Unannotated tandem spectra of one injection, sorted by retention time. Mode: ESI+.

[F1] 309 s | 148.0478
44.9798 : 83
46.9944 : 188
57.0746 : 41
58.0673 : 41
59.0751 : 62
74.0063 : 999
84.0832 : 41
88.0240 : 104
102.0024 : 158
120.0152 : 104

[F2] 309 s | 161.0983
42.0343 : 774
43.0176 : 143
56.0504 : 999
57.0364 : 215
58.0663 : 121
70.0692 : 65
71.0620 : 220
72.0487 : 81
74.0607 : 764
76.0415 : 148
82.0658 : 49
84.0484 : 49
97.0799 : 49
98.0613 : 348
99.0575 : 136
100.0418 : 162
102.0578 : 65
115.0938 : 49
117.0713 : 65
125.0727 : 33
161.0952 : 33

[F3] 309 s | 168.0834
68.0523 : 177
80.0502 : 40
82.0556 : 85
83.0605 : 64
95.0632 : 999
97.0785 : 79
107.0613 : 83
109.0671 : 128
124.0923 : 88

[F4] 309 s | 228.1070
42.0370 : 58
68.0523 : 117
82.0581 : 58
83.0605 : 88
93.0502 : 58
95.0605 : 251
109.0686 : 58
110.0733 : 999
111.0605 : 58
124.0876 : 58
156.0798 : 146
182.0982 : 58

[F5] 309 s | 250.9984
55.0147 : 129
59.0492 : 129
94.9304 : 258
106.0197 : 129
110.0763 : 258
111.0546 : 129
118.9783 : 129
122.0406 : 129
132.9931 : 129
156.0780 : 111
157.0998 : 111
160.8777 : 111
162.8929 : 111
165.0578 : 111
165.8388 : 111
166.8248 : 111
167.1844 : 111
170.0458 : 111
170.1484 : 111
176.8810 : 891
179.2044 : 111
183.8452 : 111
188.1269 : 111
190.0575 : 111
190.9109 : 111
192.1596 : 111
194.9065 : 111
195.0085 : 111
196.9701 : 645
199.0604 : 111
204.2572 : 111
205.1801 : 111
206.1637 : 111
208.1683 : 111
216.1203 : 258
223.9900 : 999

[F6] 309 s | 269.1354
44.0459 : 160
72.0452 : 320
79.0487 : 160
83.0644 : 160
93.0407 : 160
94.9263 : 160
95.0605 : 320
100.9675 : 160
110.0733 : 999
114.0619 : 160
132.9477 : 160
137.0527 : 160
148.0410 : 160
150.0312 : 160
152.0884 : 160
154.0933 : 160
156.0815 : 640
164.0105 : 160
177.9049 : 137
178.1262 : 137
179.9332 : 137
182.1475 : 137
183.1827 : 137
185.8189 : 137
186.1448 : 137
187.8860 : 137
188.1134 : 137
188.2271 : 137
189.0513 : 137
191.2003 : 137
192.9065 : 137
193.1701 : 137
207.0485 : 160
210.0950 : 160
223.9921 : 320
264.8864 : 160

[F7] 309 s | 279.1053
57.0703 : 295
121.0320 : 36
149.0259 : 999
158.0736 : 36
173.0572 : 36
178.8810 : 104
201.0542 : 462

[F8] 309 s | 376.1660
57.0714 : 165
109.9362 : 165
121.0397 : 165
127.9337 : 165
138.8420 : 165
149.0276 : 826
154.0480 : 165
156.9677 : 165
158.0736 : 165
160.0570 : 165
166.1665 : 165
172.1930 : 165
176.8792 : 999
177.8862 : 330
178.8848 : 330
201.0562 : 330
225.0682 : 165
241.1610 : 165
242.0632 : 142
244.0417 : 142
244.8415 : 142
246.0128 : 142
267.8821 : 165
269.9586 : 142
270.8136 : 142
271.1097 : 142
274.1984 : 142
275.9302 : 142
276.8414 : 165
277.2578 : 142
278.8372 : 142
279.1049 : 330
281.3351 : 142
282.8575 : 142
358.1593 : 165
376.1654 : 330

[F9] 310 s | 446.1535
46.0626 : 200
118.0847 : 200
176.8810 : 200
226.8703 : 200
249.7211 : 200
266.8159 : 171
270.2426 : 171
271.0496 : 171
272.7923 : 171
273.1313 : 171
278.8419 : 171
285.7343 : 171
286.3213 : 171
287.0352 : 171
287.7166 : 171
287.9216 : 171
288.7425 : 171
289.9163 : 171
291.2099 : 171
293.1100 : 171
293.8852 : 171
295.2046 : 171
296.0092 : 171
296.1881 : 171
298.8328 : 171
302.6763 : 171
307.3347 : 171
312.0883 : 171
314.7555 : 200
315.0597 : 171
316.7908 : 200
317.8272 : 171
318.1455 : 171
372.4133 : 200
444.1809 : 200
446.1587 : 999

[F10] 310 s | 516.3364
60.0600 : 14
72.9198 : 14
86.0990 : 41
113.0764 : 14
115.0953 : 27
166.9391 : 14
176.8866 : 27
178.8697 : 27
197.1259 : 14
215.1504 : 14
225.1315 : 27
243.1358 : 14
253.1797 : 27
257.1735 : 68
274.2007 : 27
288.2078 : 14
299.0053 : 14
318.7424 : 27
320.8887 : 14
356.9528 : 14
370.2657 : 14
376.3344 : 14
382.2216 : 41
399.2469 : 54
405.0130 : 14
417.2603 : 128
418.7285 : 14
424.9314 : 14
439.2719 : 14
446.1647 : 14
454.7130 : 14
457.2729 : 14
480.3363 : 14
486.3086 : 14
498.3356 : 27
516.3339 : 999

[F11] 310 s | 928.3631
176.8773 : 239
226.8999 : 120
250.2699 : 120
266.2744 : 120
308.9605 : 120
329.7987 : 120
338.2826 : 120
343.2376 : 120
344.6711 : 120
352.2607 : 120
370.2576 : 120
417.2746 : 239
475.9542 : 120
478.8683 : 120
484.9150 : 120
516.3434 : 885
563.8736 : 120
568.9844 : 120
574.3001 : 120
590.7131 : 120
591.1708 : 120
596.3555 : 120
599.9336 : 120
610.6833 : 120
611.5657 : 120
624.6542 : 120
651.6125 : 120
664.7001 : 120
665.0262 : 120
669.1061 : 120
676.3087 : 120
691.1510 : 120
706.7783 : 120
711.5462 : 120
746.6721 : 359
928.3761 : 999

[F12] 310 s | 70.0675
41.0362 : 95
42.0361 : 82
42.9946 : 82
43.9285 : 82
46.9212 : 82
47.0272 : 82
52.9813 : 82
53.9689 : 82
55.0115 : 82
59.8706 : 82
60.1886 : 82
60.4090 : 82
61.4556 : 82
62.2536 : 82
62.4445 : 82
62.6056 : 82
62.9229 : 82
63.3338 : 82
64.8255 : 82
65.2596 : 82
65.8434 : 95
66.2111 : 82
66.3220 : 82
66.7565 : 95
68.0557 : 95
70.0668 : 999

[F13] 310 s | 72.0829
41.0137 : 85
42.0352 : 962
43.0222 : 73
44.0506 : 85
46.0416 : 73
46.9116 : 73
47.0561 : 73
47.9063 : 73
49.9023 : 73
52.0099 : 85
53.0427 : 85
54.4231 : 85
55.0574 : 170
56.0525 : 999
57.0587 : 600
57.3637 : 73
57.7091 : 73
59.0859 : 73
60.0142 : 85
60.1984 : 73
60.7098 : 73
61.0574 : 73
61.3289 : 85
61.8639 : 73
62.1217 : 73
62.7113 : 73
62.8204 : 73
63.2008 : 85
63.5824 : 73
64.9387 : 73
65.0566 : 73
65.3346 : 73
65.6872 : 73
65.9951 : 85
67.0899 : 73
67.2754 : 85

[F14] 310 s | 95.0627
40.0074 : 500
40.9480 : 428
42.0325 : 500
42.9964 : 500
45.0279 : 428
45.9435 : 428
47.0021 : 500
48.9715 : 428
49.9261 : 428
51.0104 : 428
51.9461 : 428
53.0642 : 428
54.0371 : 500
54.8907 : 428
55.0188 : 428
57.0257 : 999
58.0705 : 428
58.9369 : 428
60.0633 : 428
62.0685 : 500
65.9723 : 428
67.0370 : 428
68.0546 : 500
69.9962 : 428
75.0509 : 428
77.0399 : 500
78.0373 : 428
80.9530 : 428
83.8951 : 428
84.0922 : 428
86.1121 : 428
86.9225 : 428
87.0457 : 428
87.9264 : 428
89.9982 : 428
95.0646 : 999

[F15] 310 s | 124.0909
42.0352 : 999
43.0388 : 35
68.0511 : 47
80.0539 : 35
82.0543 : 47
82.9978 : 35
95.0632 : 223
107.0641 : 35
109.0656 : 35

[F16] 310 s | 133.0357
41.0362 : 428
42.0425 : 428
44.0590 : 428
44.9789 : 999
45.9883 : 428
47.0060 : 428
50.9191 : 428
53.9008 : 428
58.9963 : 500
60.0513 : 428
61.0135 : 500
61.9844 : 428
62.9285 : 428
68.0557 : 428
69.0459 : 428
70.0750 : 428
70.9613 : 428
71.9581 : 428
72.8946 : 428
73.8951 : 500
74.9523 : 428
75.0825 : 428
83.0016 : 500
86.9055 : 500
87.0234 : 500
90.8924 : 428
94.1255 : 428
94.9975 : 428
97.9430 : 428
98.0627 : 428
101.0000 : 428
106.1427 : 428
107.0685 : 428
109.0304 : 428
109.9672 : 428
113.8833 : 428

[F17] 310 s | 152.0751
42.0352 : 192
42.9937 : 164
45.0515 : 192
49.0108 : 192
56.0514 : 383
59.0557 : 192
61.0146 : 383
63.0110 : 383
74.0256 : 192
77.0424 : 383
79.0549 : 383
80.0514 : 192
89.0236 : 383
93.0515 : 192
94.0697 : 192
101.0254 : 164
102.0535 : 164
105.0610 : 164
105.8577 : 164
106.0675 : 766
107.0729 : 999
107.8859 : 164
108.0816 : 164
109.0436 : 164
110.0394 : 164
111.8646 : 164
119.0396 : 164
122.0639 : 164
123.1001 : 164
125.0601 : 164
127.0704 : 164
127.9114 : 192
128.0481 : 164
131.9724 : 164
134.0665 : 383
152.0780 : 383

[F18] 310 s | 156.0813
56.0536 : 157
56.9716 : 79
66.0351 : 79
68.0499 : 236
71.0738 : 157
72.0857 : 79
81.0466 : 236
82.0530 : 314
83.0618 : 999
84.0845 : 157
84.9838 : 79
93.0461 : 507
95.0632 : 79
96.0579 : 236
98.0627 : 67
106.8592 : 67
109.0480 : 67
109.8449 : 67
110.0733 : 838
111.0590 : 157
111.9970 : 67
113.8488 : 67
117.9931 : 67
121.0675 : 67
122.1073 : 67
122.8555 : 67
124.8433 : 67
129.1302 : 67
129.8434 : 67
130.9829 : 67
132.1500 : 67
134.0681 : 67
135.1181 : 67
137.1794 : 67
138.0697 : 157
139.0557 : 67

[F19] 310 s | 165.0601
41.0407 : 31
42.0452 : 31
43.0222 : 31
44.0506 : 31
47.9881 : 31
51.0254 : 31
53.0458 : 31
55.9694 : 31
62.9307 : 36
77.0461 : 36
81.0479 : 36
82.9990 : 999
91.0586 : 72
95.0536 : 109
101.0098 : 72
103.0569 : 31
105.9560 : 36
107.0772 : 31
108.0450 : 31
109.0686 : 31
110.0630 : 36
111.0071 : 469
111.9063 : 31
112.0937 : 31
115.9881 : 31
119.0503 : 72
120.0460 : 36
122.1027 : 36
123.0487 : 72
124.0187 : 36
125.9575 : 31
130.0309 : 36
131.0698 : 36
135.8297 : 31
136.0263 : 31
147.0594 : 36

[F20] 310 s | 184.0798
41.0371 : 85
44.0534 : 73
44.9016 : 73
45.0354 : 256
47.0715 : 85
56.0504 : 85
60.0829 : 171
71.0762 : 256
77.8822 : 85
83.0003 : 776
84.0845 : 171
86.1003 : 999
93.0461 : 85
96.0276 : 85
97.0605 : 85
98.9889 : 560
101.0098 : 171
101.9726 : 85
104.1082 : 171
110.0733 : 85
111.0071 : 579
112.9957 : 85
123.8826 : 73
124.0688 : 73
125.0035 : 985
125.9118 : 73
128.0720 : 73
129.8739 : 73
133.1633 : 73
134.9712 : 73
136.0853 : 73
138.0846 : 171
139.0573 : 73
148.0290 : 85
157.9075 : 85
166.0704 : 171

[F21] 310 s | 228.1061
51.9886 : 58
70.0680 : 58
71.0738 : 116
83.0631 : 116
84.0845 : 175
85.0304 : 58
86.0977 : 175
93.0447 : 175
95.0646 : 116
98.9862 : 58
101.0098 : 58
104.1096 : 58
110.0748 : 999
111.0619 : 175
119.0641 : 58
125.0019 : 233
133.9136 : 58
140.9714 : 50
142.0028 : 50
146.8328 : 50
147.1429 : 50
149.0379 : 50
149.1837 : 50
151.0157 : 58
152.0659 : 50
152.8832 : 50
153.0657 : 50
154.1334 : 50
156.0832 : 116
156.8603 : 50
157.0786 : 50
162.8301 : 50
164.0932 : 58
195.9457 : 50
196.1976 : 50
210.0868 : 58

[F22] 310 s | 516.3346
45.9197 : 8
70.0656 : 16
85.0978 : 8
86.0977 : 41
130.0517 : 8
176.8866 : 25
178.8772 : 8
198.1216 : 8
214.1723 : 8
215.1545 : 8
225.1357 : 25
228.1782 : 8
232.1417 : 8
243.1511 : 8
253.1752 : 33
257.1689 : 33
276.8577 : 8
294.9076 : 8
298.8254 : 16
299.1511 : 8
314.8202 : 8
320.8937 : 16
326.2200 : 8
356.9155 : 16
364.2007 : 8
365.1373 : 8
370.2737 : 8
381.2385 : 8
387.2799 : 8
396.3038 : 8
399.2553 : 52
403.8598 : 8
417.2631 : 220
418.7399 : 16
498.3230 : 16
516.3305 : 999

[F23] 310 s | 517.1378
70.0668 : 126
86.0990 : 251
139.9221 : 251
151.0537 : 377
155.0315 : 251
175.1265 : 126
176.8810 : 251
180.0237 : 126
185.0477 : 126
209.0634 : 126
225.1230 : 126
232.8553 : 126
243.1577 : 126
253.1774 : 377
254.1824 : 377
257.1779 : 377
258.0735 : 377
258.1886 : 126
272.0129 : 251
276.8975 : 251
292.8525 : 126
311.0687 : 126
339.0791 : 503
341.2927 : 126
356.9129 : 251
358.0555 : 126
365.1990 : 126
367.0599 : 251
370.3332 : 126
371.2723 : 126
374.8662 : 126
382.2297 : 126
400.2584 : 377
417.2573 : 628
418.2598 : 999
498.3261 : 251

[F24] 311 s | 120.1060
43.0186 : 171
44.0515 : 47
45.0590 : 62
58.0673 : 999
59.0730 : 619
60.0829 : 165
74.0994 : 37
102.0961 : 898
120.1061 : 95

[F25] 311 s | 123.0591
40.0189 : 33
41.0281 : 166
42.0361 : 999
53.0386 : 100
58.0641 : 166
67.0554 : 33
77.0411 : 100
77.9132 : 33
78.0373 : 325
79.0437 : 33
80.0502 : 788
80.8898 : 33
82.0492 : 33
94.0697 : 33
95.0481 : 33
96.0537 : 67
102.0947 : 214
103.0569 : 33
105.0481 : 33
106.0313 : 100

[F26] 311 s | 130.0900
43.0573 : 38
56.0536 : 38
70.0668 : 999
84.0484 : 38

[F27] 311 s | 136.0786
42.0306 : 31
44.0431 : 31
55.0303 : 63
61.0069 : 31
65.0373 : 157
67.0312 : 94
70.0680 : 63
77.0424 : 31
82.0403 : 63
91.0559 : 362
92.0254 : 157
93.0596 : 94
94.0465 : 63
107.0496 : 94
109.0568 : 63
111.0264 : 31
119.0380 : 999
127.9193 : 31

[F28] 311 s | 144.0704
40.0394 : 428
42.0124 : 428
43.0176 : 999
44.0506 : 428
44.9798 : 500
48.9321 : 428
52.0190 : 428
53.0304 : 428
54.0340 : 428
56.0536 : 500
57.0311 : 500
60.9465 : 500
61.9756 : 428
62.0918 : 428
62.9664 : 500
64.0786 : 428
68.0476 : 428
73.0122 : 428
85.0797 : 999
86.9264 : 500
91.0573 : 999
94.0288 : 500
97.0798 : 428
98.0989 : 428
100.9901 : 428
102.9727 : 500
105.1259 : 428
109.0421 : 428
109.9156 : 428
110.0364 : 428
111.1093 : 428
111.9211 : 428
113.0300 : 500
119.0365 : 999
134.9157 : 500
136.0706 : 500

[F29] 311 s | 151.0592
42.0352 : 460
43.0324 : 184
43.9220 : 79
44.0515 : 999
45.0345 : 79
50.9231 : 79
53.0407 : 79
56.0514 : 184
57.0438 : 92
58.0534 : 618
59.0470 : 79
61.0124 : 460
62.0132 : 276
68.0534 : 92
69.0588 : 92
74.0232 : 184
76.0795 : 184
85.0771 : 276
86.0886 : 609
91.9486 : 79
103.0526 : 79
103.9548 : 79
105.8938 : 79
106.0414 : 92
107.0496 : 92
108.9629 : 79
115.0350 : 79
115.8988 : 79
116.1501 : 79
118.8847 : 79
121.1077 : 79
121.8667 : 79
123.0658 : 92
126.8518 : 79
134.0323 : 92
139.8423 : 92

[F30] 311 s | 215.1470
40.9633 : 54
60.0839 : 54
70.0680 : 136
71.0738 : 54
72.0821 : 999
128.0736 : 82
154.9388 : 54

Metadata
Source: Homo sapiens
Acquired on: ABI Sciex 6600 TripleTOF
Sample: strain: MCF-7; genotype: wild type; material: breast cancer cells; chromatography: Reversed phase; ACQUITY UPLC BEH Amide (100 x 2.1mm,1.7um)
Project: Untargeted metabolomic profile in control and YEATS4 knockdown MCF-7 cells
